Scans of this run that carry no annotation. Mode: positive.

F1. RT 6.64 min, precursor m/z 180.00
119.0753 999

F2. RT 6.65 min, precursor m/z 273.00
86.0960 526
135.0790 329
137.9702 999
255.1496 905

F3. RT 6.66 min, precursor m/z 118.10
55.9345 286
56.0485 37
56.9418 37
57.9292 30
58.0652 999
59.0714 178
59.9289 45
61.9286 23
71.9288 334
72.9363 799
76.9311 60
89.9397 268
91.0526 180
98.9601 19

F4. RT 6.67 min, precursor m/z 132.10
55.9346 290
62.9287 285
71.9275 189
72.9354 687
73.9380 322
73.9445 58
86.0972 72
89.9400 106
90.9038 999
90.9417 223
103.9510 137
113.9566 286
117.0593 72

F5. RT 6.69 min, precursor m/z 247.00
115.0531 221
130.0587 160
130.0694 274
132.0796 398
146.0554 332
159.0904 621
160.0777 174
188.0723 999
201.1019 486
201.1285 146
202.1408 146
205.0939 540
229.0928 415
229.1351 208

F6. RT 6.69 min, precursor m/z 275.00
96.9602 184
108.9967 312
112.9880 642
140.9835 861
152.9831 647
158.9954 999
168.9877 243
170.9651 367
188.9622 231
188.9725 206
243.0124 705
257.0664 629
257.0926 300
273.0261 994

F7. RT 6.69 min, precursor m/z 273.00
72.9358 441
114.9446 170
114.9832 221
116.9251 246
126.9847 170
140.9934 193
142.9751 380
158.9716 711
159.0064 419
168.8987 185
183.0056 359
186.9681 999
215.0417 139
255.0307 808

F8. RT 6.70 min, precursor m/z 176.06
134.9290 999

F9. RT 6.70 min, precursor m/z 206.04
130.0634 999
132.0781 805

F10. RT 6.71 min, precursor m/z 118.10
55.9343 191
58.0649 999
59.0744 285
61.9264 10
71.9292 205
72.0821 49
72.9356 579
76.9348 84
89.9393 221
91.0564 49

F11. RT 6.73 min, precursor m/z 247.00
108.9952 163
118.0610 170
130.0710 625
132.0835 405
146.0624 757
159.0903 790
173.0904 412
188.0670 429
201.0974 999

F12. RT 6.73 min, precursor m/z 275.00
84.9570 239
96.9589 296
110.9716 169
112.9906 425
140.9857 657
144.9787 312
152.9851 336
158.9986 691
170.9939 376
172.9723 438
188.9691 687
243.0171 623
257.0657 617
273.0207 999

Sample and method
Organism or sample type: Mus musculus
Mass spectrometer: ABI Sciex 5600 TripleTOF
This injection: material: serum; genotype: wild type; treatment: none (chow diet); chromatography: Reversed phase; ACQUITY UPLC BEH C18 (100 x 2.1mm,1.7um)
Study: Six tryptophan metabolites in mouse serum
